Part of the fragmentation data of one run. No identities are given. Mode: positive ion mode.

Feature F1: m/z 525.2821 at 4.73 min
++++ (over 50%) at m/z 130.064 132.085 159.089 187.088 273.142 310.272.
+++ (20 to 50%) at m/z 115.057 117.060 131.067 148.076 156.079 158.147 175.085 186.114 188.139 215.160 250.185 287.070 293.134 297.128 312.154 318.149 349.201 358.142 360.946 430.849 523.181 523.450.

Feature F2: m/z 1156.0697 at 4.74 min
++++ (over 50%) at m/z 235.084.
+++ (20 to 50%) at m/z 250.181.
++ (5 to 20%) at m/z 113.114 183.120 234.906 235.117 236.081 263.120 267.096 294.034 300.855 371.926 454.867 521.062 565.110 595.228 603.115 617.754 651.199 677.670 693.108 719.218 770.675 782.539 944.000 1023.941 1101.691 1130.581.

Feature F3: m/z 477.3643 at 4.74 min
++++ (over 50%) at m/z 132.080 250.176.
+++ (20 to 50%) at m/z 117.955 130.071 130.906 131.070 133.081 159.090 213.092 226.116 235.082 250.065 251.196 254.097 264.057 266.150 268.186 269.191 281.125 283.128 310.143 314.148 315.076 322.046 324.157 332.160 418.312 434.185.

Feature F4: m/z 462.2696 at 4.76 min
++++ (over 50%) at m/z 250.180.
++ (5 to 20%) at m/z 128.108 139.874 143.093 147.089 184.978 196.067 203.996 212.115 220.176 235.083 238.098 251.050 251.179 252.182 252.849 261.099 287.033 374.237 460.244.
+ (up to 5%) at m/z 157.068 251.218 252.039 252.716 252.741 322.149.

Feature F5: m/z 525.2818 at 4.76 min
++++ (over 50%) at m/z 132.081.
+++ (20 to 50%) at m/z 108.966 124.072 133.088 144.078 159.097 168.072 186.135 187.087 188.141 194.926 256.119 266.192 310.167 412.823.
++ (5 to 20%) at m/z 130.066 154.025 158.080 195.007 269.044 273.134 284.150 302.161 312.144 313.207 314.042 337.909 407.265.

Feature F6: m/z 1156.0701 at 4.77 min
++++ (over 50%) at m/z 235.085.
++ (5 to 20%) at m/z 190.184 236.086 333.101 452.899 508.755 536.167 566.052 598.768 601.274 603.184 607.105 626.745 629.883 699.068 700.032 758.738 835.599 849.046 861.601 872.684 918.597 943.868 943.996 958.711 1027.326 1057.669 1110.800.

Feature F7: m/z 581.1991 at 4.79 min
++++ (over 50%) at m/z 232.080 264.102.
+++ (20 to 50%) at m/z 107.051 135.043 146.022 246.092 247.096 265.103.
++ (5 to 20%) at m/z 135.064 144.081 168.103 175.058 210.038 212.048 229.025 234.087 246.122 268.845 277.099 298.980 303.089 317.164 325.179 340.916 420.110 425.154 447.212 448.130.

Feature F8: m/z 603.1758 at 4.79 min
++++ (over 50%) at m/z 132.081 136.951 173.107 187.084 191.069 219.049 221.139 227.044 232.092 256.910 273.068 282.111 285.138 290.062 295.097 314.039 338.110 339.090 371.186 423.072 475.149 489.111 493.147 501.206 506.129.
+++ (20 to 50%) at m/z 294.076 378.941 507.147.

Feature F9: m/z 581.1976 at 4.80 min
++++ (over 50%) at m/z 264.105.
+++ (20 to 50%) at m/z 232.078 246.090 265.109.
++ (5 to 20%) at m/z 132.086 135.042 146.025 189.811 213.113 233.080 234.090 235.079 247.100 247.206 248.071 249.087 250.082 266.109 283.058 314.032 332.057 354.210 362.112 368.140 383.082 384.119 393.657 448.130.

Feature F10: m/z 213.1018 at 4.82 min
++++ (over 50%) at m/z 95.068 120.045.
+++ (20 to 50%) at m/z 95.087 105.032 106.071 143.994 170.070 174.995 183.088 184.864 195.087 213.103.
++ (5 to 20%) at m/z 117.938.

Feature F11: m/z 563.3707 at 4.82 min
++++ (over 50%) at m/z 563.377.
+ (up to 5%) at m/z 132.090 155.101 179.052 235.082 248.990 253.074 275.124 288.934 302.009 302.684 304.081 307.799 315.034 331.207 334.832 337.960 369.814 372.241 378.654 378.995 448.134 455.933 485.697 492.267 509.855 528.251 558.595.

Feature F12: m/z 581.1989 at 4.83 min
++++ (over 50%) at m/z 264.103.
+++ (20 to 50%) at m/z 232.076 233.082 246.095 265.108.
++ (5 to 20%) at m/z 121.845 129.985 130.063 135.043 136.044 138.945 146.024 147.024 174.101 174.924 187.083 203.085 221.089 234.091 239.993 247.098 248.106 249.078 250.082 262.074 466.144 543.213 565.825.

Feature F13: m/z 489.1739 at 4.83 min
++++ (over 50%) at m/z 235.084 277.083.
+++ (20 to 50%) at m/z 125.919 236.091.
++ (5 to 20%) at m/z 128.952 130.999 131.015 171.029 195.037 235.751 265.102 272.273 273.002 274.095 275.101 276.030 276.079 278.091 279.093 279.193 319.180 334.162 355.184 360.228 372.998 412.172.
+ (up to 5%) at m/z 237.027.

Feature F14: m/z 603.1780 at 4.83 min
++++ (over 50%) at m/z 488.128 603.184.
+++ (20 to 50%) at m/z 156.049 213.101 244.081 255.088 264.102 264.124 265.105 274.141 297.111 325.092 339.088 350.310 358.150 410.013 472.900 485.105 506.132 559.204.
++ (5 to 20%) at m/z 246.093 277.095 283.063 294.082 347.136 359.107 522.234 533.285.

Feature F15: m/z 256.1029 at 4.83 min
++++ (over 50%) at m/z 121.029 133.066 161.061.
+++ (20 to 50%) at m/z 118.042 122.032 134.069.
++ (5 to 20%) at m/z 97.130 100.136 105.072 111.043 113.021 115.149 119.049 123.043 129.885 131.047 137.059 147.045 148.043 162.053 165.069 166.079 167.062 185.100 209.062 223.076 225.093 253.083.

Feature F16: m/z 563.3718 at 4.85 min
++++ (over 50%) at m/z 563.377.
+ (up to 5%) at m/z 117.927 128.959 146.034 173.146 178.049 187.062 201.839 260.315 287.070 306.930 329.049 340.397 360.935 395.051 432.080 434.438 449.158 450.792 472.653 478.521 503.909 518.117 531.577 532.086 537.333 543.644 561.482.

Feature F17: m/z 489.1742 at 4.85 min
++++ (over 50%) at m/z 235.086 277.081.
+++ (20 to 50%) at m/z 135.004 253.092 362.146 391.160.
++ (5 to 20%) at m/z 188.965 201.036 233.077 234.768 236.085 237.085 248.930 249.898 256.027 263.116 275.190 278.027 278.097 278.748 279.093 290.007 355.072 356.216 392.847 429.857 454.985 486.368.

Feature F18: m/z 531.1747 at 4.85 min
++++ (over 50%) at m/z 277.085.
+++ (20 to 50%) at m/z 278.093.
++ (5 to 20%) at m/z 128.950 130.057 136.949 139.989 161.013 162.045 166.130 195.218 200.101 200.991 214.921 218.269 222.209 250.175 251.177 277.135 279.193 280.925 326.882 342.262 377.466 409.231 427.011 448.206 473.328 482.381.

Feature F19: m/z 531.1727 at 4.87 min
++++ (over 50%) at m/z 277.084.
++ (5 to 20%) at m/z 278.088 279.097.
+ (up to 5%) at m/z 95.011 124.112 147.044 181.047 189.211 221.030 240.064 262.893 267.157 271.197 274.098 276.926 277.215 278.213 279.063 280.075 295.107 310.928 319.152 329.066 342.281 393.076 492.002 529.106 529.390.

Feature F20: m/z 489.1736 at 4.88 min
++++ (over 50%) at m/z 235.079 277.084.
+++ (20 to 50%) at m/z 129.978 132.074 143.081 160.993 164.923 235.127 236.084 236.124 237.116 278.093 278.881 281.132 294.280 367.147 368.094 405.075 472.099.
++ (5 to 20%) at m/z 169.018 237.757 427.731 467.161 473.263.
+ (up to 5%) at m/z 278.814 344.006.

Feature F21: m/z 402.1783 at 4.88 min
++++ (over 50%) at m/z 147.029 174.050 269.012 275.052 283.078 291.129.
+++ (20 to 50%) at m/z 123.081 161.064 173.078 187.152 201.090 234.835 240.181 243.090 273.100 274.082 275.098 277.075 292.113 311.065 319.903 320.120 341.169 343.194 346.969 361.181 381.187 402.180.

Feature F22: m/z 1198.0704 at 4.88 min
++++ (over 50%) at m/z 277.083.
+++ (20 to 50%) at m/z 235.079 278.086 279.087 927.194 1195.585.
++ (5 to 20%) at m/z 107.963 111.991 226.900 240.959 329.164 421.898 471.870 568.778 608.724 612.782 670.302 685.865 700.532 701.902 705.138 719.170 775.522 779.801 908.718 943.977 961.066 1005.656.

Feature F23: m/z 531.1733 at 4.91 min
++++ (over 50%) at m/z 277.084.
+++ (20 to 50%) at m/z 278.087.
++ (5 to 20%) at m/z 99.024 121.027 123.119 129.058 132.079 133.009 140.144 144.942 148.901 149.022 165.942 187.959 202.051 212.854 217.978 251.203 270.139 275.240 287.971 294.823 316.930 342.256 351.178 375.146 383.020 385.122.

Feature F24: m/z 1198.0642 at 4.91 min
++++ (over 50%) at m/z 277.087 943.970.
+++ (20 to 50%) at m/z 99.865 107.969 151.991 191.066 278.077 296.829 301.221 368.140 442.406 518.140 519.169 616.231 672.922 676.774 772.140 786.681 787.865 793.601 840.173 936.977 960.653 979.933 1005.593 1139.526.
++ (5 to 20%) at m/z 526.464 752.031.

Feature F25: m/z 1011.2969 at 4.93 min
++++ (over 50%) at m/z 517.153.
+++ (20 to 50%) at m/z 518.157 519.152.
++ (5 to 20%) at m/z 462.093 520.153.
+ (up to 5%) at m/z 212.091 464.098 517.034 521.153.

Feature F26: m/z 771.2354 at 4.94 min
++++ (over 50%) at m/z 517.149.
+++ (20 to 50%) at m/z 462.095 518.153 519.148.
++ (5 to 20%) at m/z 211.082 212.094 427.653 520.149 521.147 553.087.
+ (up to 5%) at m/z 155.828 183.058 211.776 339.690 379.259 383.075 395.867 418.129 434.675 465.100 482.186 496.525 514.157 517.819 521.198 523.063 523.123 598.131.

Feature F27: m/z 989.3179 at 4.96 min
++++ (over 50%) at m/z 495.170.
+++ (20 to 50%) at m/z 191.120 277.065 305.060 496.171 497.167.
++ (5 to 20%) at m/z 279.063 306.062 307.055 498.170.
+ (up to 5%) at m/z 133.055 134.058 184.221 192.122 193.012 193.126 198.106 208.065 278.065 280.065 308.063 354.679 403.231 436.969 494.881 495.096 495.251 499.172.

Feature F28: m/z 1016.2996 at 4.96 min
++++ (over 50%) at m/z 517.153 518.156 519.151.
+++ (20 to 50%) at m/z 520.154.
++ (5 to 20%) at m/z 462.097 464.096 521.155.
+ (up to 5%) at m/z 212.094 213.094 240.088 463.099 465.094 481.168 522.159.

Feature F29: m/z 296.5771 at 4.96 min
++++ (over 50%) at m/z 108.962 112.871 118.075 160.010 167.985 168.992 182.104 196.026 200.036 204.976 213.040 214.038 217.027 218.970 219.043 230.014 234.095 237.023 240.043 243.011 251.036 259.052 261.019 267.060 276.937 278.958 279.059 280.066.

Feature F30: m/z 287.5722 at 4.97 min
++++ (over 50%) at m/z 178.025 196.029.
+++ (20 to 50%) at m/z 111.878 159.037 160.003 161.009 166.998 178.991 179.026 186.024 196.994 200.028 206.034 207.993 214.044 216.069 221.089 230.041 231.021 233.049 240.003 249.044 257.076 258.002 259.741 260.097 266.024 275.072.

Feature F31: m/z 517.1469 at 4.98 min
++++ (over 50%) at m/z 212.094 517.151.
+++ (20 to 50%) at m/z 462.096.
++ (5 to 20%) at m/z 146.059 148.077 156.044 174.057 185.082 211.086 213.097 240.088 245.001 463.104 464.097 481.173.
+ (up to 5%) at m/z 148.040 170.056 171.059 241.087 258.055 285.074 299.049 320.077 430.230 465.095 466.093 467.075 468.147.

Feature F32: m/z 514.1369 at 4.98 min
++++ (over 50%) at m/z 212.093.
+++ (20 to 50%) at m/z 462.096.
++ (5 to 20%) at m/z 146.059 147.068 148.076 156.042 158.082 170.060 174.054 185.078 190.022 191.119 193.102 202.051 211.081 213.099 240.090 244.997 299.045 362.106 406.092 463.096 466.101 479.103 481.164 487.146.
+ (up to 5%) at m/z 181.044 196.076.

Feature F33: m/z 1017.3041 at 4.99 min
++++ (over 50%) at m/z 517.151 519.150.
+++ (20 to 50%) at m/z 518.155 520.153.
++ (5 to 20%) at m/z 212.093 464.098 521.157.
+ (up to 5%) at m/z 153.867 186.100 213.099 327.190 350.679 359.002 390.858 438.797 462.099 463.098 463.902 464.016 465.100 466.105 482.182 486.219 516.818 517.698 518.011 519.873 522.162.

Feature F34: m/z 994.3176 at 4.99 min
++++ (over 50%) at m/z 495.168 497.164.
+++ (20 to 50%) at m/z 191.117 277.065 496.174 498.176 517.146.
++ (5 to 20%) at m/z 119.955 150.830 192.122 193.121 227.239 241.077 251.014 278.075 279.061 280.065 305.058 464.099 494.133 499.179 516.886 518.142 519.149 644.998 714.923 829.191 837.747.

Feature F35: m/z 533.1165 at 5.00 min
++++ (over 50%) at m/z 185.135 217.080 223.103 255.215 272.956 277.088 277.162 309.201 320.925 321.103 324.888 346.021 359.137 366.077 420.223 435.957 469.172 478.068.
+++ (20 to 50%) at m/z 380.880 488.328 508.755 531.306.
++ (5 to 20%) at m/z 173.991 529.225.

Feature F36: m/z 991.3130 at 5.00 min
++++ (over 50%) at m/z 277.067 305.059 496.167 517.142 519.146.
+++ (20 to 50%) at m/z 191.118 219.933 226.942 227.074 278.060 279.072 307.045 308.068 323.132 366.801 381.195 382.292 413.284 415.407 463.820 495.169 497.158 498.158 518.158 550.258 587.773 758.140 865.039.

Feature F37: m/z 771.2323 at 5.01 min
++++ (over 50%) at m/z 517.151.
+++ (20 to 50%) at m/z 212.092 462.096 518.161 519.147.
++ (5 to 20%) at m/z 124.103 168.935 193.827 214.108 239.873 240.089 244.986 352.272 354.011 373.259 463.099 464.087 464.122 466.099 516.994 519.223 520.159 521.175 523.622 577.211 592.754 605.601 673.945.

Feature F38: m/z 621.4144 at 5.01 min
++++ (over 50%) at m/z 621.419.
++ (5 to 20%) at m/z 239.091 254.037 264.163 313.094 338.835 342.884 356.201 359.179 391.653 400.840 432.879 435.064 447.174 448.505 457.690 476.295 477.899 499.131 518.162 519.074 524.133 533.134 549.722 551.099 585.556 616.790 619.423.

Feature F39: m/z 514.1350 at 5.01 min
++++ (over 50%) at m/z 212.093.
+++ (20 to 50%) at m/z 244.999 462.092.
++ (5 to 20%) at m/z 103.952 146.065 153.186 174.059 178.972 182.060 185.051 197.067 198.048 198.083 211.752 217.106 220.891 240.087 241.043 261.118 271.885 300.051 303.921 340.148 427.003 463.095 467.150 469.137 481.169.

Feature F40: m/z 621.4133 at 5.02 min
++++ (over 50%) at m/z 621.419.
++ (5 to 20%) at m/z 215.271 242.950 256.874 273.084 280.148 281.689 281.846 290.957 298.993 312.031 325.063 339.000 415.220 420.484 421.027 447.296 461.149 466.073 517.139 564.372 596.466 611.856 613.975 617.595 619.352 619.387 619.515.

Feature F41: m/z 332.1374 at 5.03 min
++++ (over 50%) at m/z 257.109.
+++ (20 to 50%) at m/z 215.131 236.892 244.992 258.111 259.054.
++ (5 to 20%) at m/z 165.026 165.212 170.013 176.938 187.008 193.996 216.005 229.938 233.084 242.082 243.096 256.087 272.151 273.111 275.114 286.918 303.099 329.225.
+ (up to 5%) at m/z 195.090.

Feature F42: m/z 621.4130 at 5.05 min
++++ (over 50%) at m/z 621.420.
+ (up to 5%) at m/z 139.075 145.028 148.942 183.975 184.107 214.119 271.157 283.064 321.660 324.131 339.025 344.888 370.974 376.040 489.018 490.559 503.409 526.701 527.619 537.706 561.411 562.940 574.779 583.875 591.654 605.145 613.516.

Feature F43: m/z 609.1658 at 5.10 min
++++ (over 50%) at m/z 360.059 609.173.
+++ (20 to 50%) at m/z 160.030 218.089 219.022 222.090 228.974 229.215 235.082 239.081 246.068 247.015 249.119 261.059 261.083 270.980 279.063 289.054 315.069 361.073 392.035 450.157 451.145 478.072 507.086 536.323 567.151 570.474.

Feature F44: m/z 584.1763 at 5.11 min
++++ (over 50%) at m/z 338.077.
+++ (20 to 50%) at m/z 490.142.
++ (5 to 20%) at m/z 121.067 218.097 247.102 248.108 249.117 260.104 288.101 294.086 339.080 407.139 450.147.
+ (up to 5%) at m/z 146.023 241.021 261.108 266.081 267.081 283.071 303.113 310.078 325.076 351.066 451.144 451.175 472.117 508.106 519.572.

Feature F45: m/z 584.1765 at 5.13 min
++++ (over 50%) at m/z 338.077.
+++ (20 to 50%) at m/z 490.138.
++ (5 to 20%) at m/z 121.067 140.970 218.098 239.870 248.107 249.119 260.102 266.086 267.078 283.071 288.103 294.084 303.115 310.064 337.971 339.081 404.053 407.142 450.148 451.147 501.130 577.188.
+ (up to 5%) at m/z 302.106 313.295 422.134 494.137.

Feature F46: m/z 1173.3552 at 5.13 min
++++ (over 50%) at m/z 609.173.
+++ (20 to 50%) at m/z 610.171.
++ (5 to 20%) at m/z 225.987 247.000 253.187 255.148 279.063 316.077 329.250 354.033 360.041 360.085 424.157 450.127 480.853 517.143 573.215 580.970 587.192 588.150 588.190 610.248 610.580 645.134 710.152 794.195 796.120 1169.360.

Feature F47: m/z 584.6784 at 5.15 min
++++ (over 50%) at m/z 338.076.
+++ (20 to 50%) at m/z 490.138.
++ (5 to 20%) at m/z 218.097 238.085 241.020 248.106 249.116 260.105 266.085 283.072 288.097 303.104 339.079 450.149.
+ (up to 5%) at m/z 123.123 180.180 333.075 334.100 337.901 337.949 340.075 353.008 407.146 419.028 449.936 451.144 543.194 544.679.

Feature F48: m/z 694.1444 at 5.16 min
++++ (over 50%) at m/z 360.060 604.141 609.183 610.181.
+++ (20 to 50%) at m/z 133.080 248.858 249.115 258.158 267.079 280.071 282.084 305.051 342.059 348.067 354.041 361.052 468.116 470.548 474.827 480.081 539.383 549.138 588.173 603.300 610.227 611.164 623.173 623.415.

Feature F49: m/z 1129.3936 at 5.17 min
++++ (over 50%) at m/z 450.148.
+++ (20 to 50%) at m/z 451.149.
++ (5 to 20%) at m/z 218.094 248.109 249.113 260.107 266.082 303.115 407.132 422.147 423.153 452.154.
+ (up to 5%) at m/z 125.957 137.061 138.013 177.163 178.094 234.096 243.114 267.096 289.885 333.094 408.155 451.018 453.156 551.132 674.632 824.263.

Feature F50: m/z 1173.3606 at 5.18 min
++++ (over 50%) at m/z 587.187 609.173 610.173.
+++ (20 to 50%) at m/z 360.056 361.058 588.189.
++ (5 to 20%) at m/z 200.963 248.102 338.191 360.149 400.477 411.146 428.493 491.160 537.148 560.337 565.181 566.204 587.045 589.191 605.167 611.182 612.130 644.133 819.043 941.258 953.043 1155.355.

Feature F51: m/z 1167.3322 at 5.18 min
++++ (over 50%) at m/z 603.158 604.146 609.173.
+++ (20 to 50%) at m/z 354.043 360.060 587.194 588.201 604.180 604.646 610.185 621.165 743.188.
++ (5 to 20%) at m/z 239.051 318.068 322.793 335.652 374.737 450.150 465.120 543.192 573.673 608.921 671.106 885.761 886.264 892.288 972.247 1167.317.

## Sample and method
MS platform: maXis
This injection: method: Bruker maXis qTOF, positive ESI, C18 reversed phase LC-MS/MS; material: natural product library compound MLS001146633; run type: standard
Dataset: NIH Natural Products Library
Accession: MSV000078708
